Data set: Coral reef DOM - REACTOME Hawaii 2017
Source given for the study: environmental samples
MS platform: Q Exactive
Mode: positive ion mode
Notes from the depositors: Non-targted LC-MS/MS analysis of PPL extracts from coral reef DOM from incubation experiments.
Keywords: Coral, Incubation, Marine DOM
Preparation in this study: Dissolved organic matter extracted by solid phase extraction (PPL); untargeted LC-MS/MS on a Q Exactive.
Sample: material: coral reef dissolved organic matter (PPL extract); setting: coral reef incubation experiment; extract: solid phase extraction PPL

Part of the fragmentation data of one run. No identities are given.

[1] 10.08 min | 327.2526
[81.0700,34]; [85.1013,73]; [93.0699,33]; [95.0855,56]; [107.0854,22]; [113.0961,99]; [121.1011,66]; [139.1116,48]; [147.1168,26]; [149.0962,31]; [155.1067,19]; [165.1274,32]; [167.1066,17]; [183.1381,31]; [217.1434,20]; [277.2157,100]; [295.2259,24]; [309.2418,47]

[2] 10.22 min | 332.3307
[91.0542,39]; [119.0856,1]; [240.2685,24]; [332.3308,100]

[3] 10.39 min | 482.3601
[86.0964,10]; [104.1069,100]; [124.9998,5]; [184.0732,14]; [482.3597,20]

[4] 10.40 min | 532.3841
[87.0441,8]; [89.0597,100]; [104.1073,7]; [121.0648,42]; [133.0860,62]; [135.0804,5]; [147.0806,10]; [165.0908,35]; [177.1123,17]; [191.1069,7]; [209.1177,9]; [233.1905,28]; [277.2155,53]; [303.8613,5]; [321.2419,7]; [403.2330,31]; [447.3453,8]; [515.3575,38]

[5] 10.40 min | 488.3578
[87.0441,9]; [89.0597,100]; [93.0700,3]; [121.0648,66]; [133.0859,81]; [147.0806,16]; [165.0910,56]; [177.1122,24]; [191.1066,3]; [209.1172,20]; [233.1899,28]; [271.1540,8]; [277.2158,51]; [315.1815,3]; [321.2424,7]; [359.2064,82]; [447.3459,9]; [471.3319,46]

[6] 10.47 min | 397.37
[129.0182,11]; [155.0101,1]; [157.0129,1]; [185.0811,4]; [299.2573,2]; [379.3181,1]; [397.3660,100]

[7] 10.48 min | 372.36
[91.0573,87]; [92.0568,13]; [92.0611,6]; [93.0366,3]; [97.1013,3]; [114.0735,3]; [167.0551,3]; [267.9984,3]; [268.9781,9]; [269.9781,18]; [285.0091,27]; [286.0095,70]; [299.0610,3]; [300.0620,9]; [303.0190,5]; [304.0200,10]; [356.0706,47]; [372.3621,100]

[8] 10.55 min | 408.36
[129.0181,11]; [185.0809,11]; [259.1536,3]; [408.3625,100]

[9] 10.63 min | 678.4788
[85.1012,19]; [87.0441,24]; [89.0597,100]; [97.0645,5]; [104.9825,6]; [117.0911,7]; [121.0647,21]; [127.0752,5]; [133.0860,94]; [135.0799,6]; [147.0807,9]; [165.0910,9]; [175.0976,5]; [177.1118,20]; [247.2054,24]; [291.2317,36]; [358.0428,5]; [447.3502,8]

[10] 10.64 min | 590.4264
[85.1013,21]; [87.0441,16]; [89.0597,100]; [121.0648,25]; [133.0858,69]; [135.0804,32]; [147.0805,15]; [149.0956,7]; [165.0911,19]; [173.0960,7]; [177.1123,19]; [191.1069,7]; [209.1172,44]; [247.2056,25]; [291.2312,39]; [447.2595,8]; [447.3470,8]; [573.3995,14]

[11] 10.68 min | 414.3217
[85.1012,21]; [87.0440,2]; [89.0597,48]; [91.0540,2]; [93.0699,9]; [95.0490,2]; [121.0648,65]; [133.0859,25]; [147.0807,5]; [165.0911,44]; [177.1122,7]; [183.1016,4]; [209.1173,12]; [227.1283,3]; [247.2057,5]; [271.1537,100]; [291.2312,6]; [397.2947,8]

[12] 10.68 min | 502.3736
[85.1013,24]; [87.0441,8]; [89.0597,100]; [93.0700,6]; [121.0648,56]; [133.0859,73]; [147.0804,13]; [149.0961,6]; [165.0911,46]; [177.1122,21]; [209.1172,17]; [247.2055,23]; [271.1530,6]; [291.2314,44]; [335.2574,5]; [359.2066,54]; [447.3482,9]; [485.3472,30]
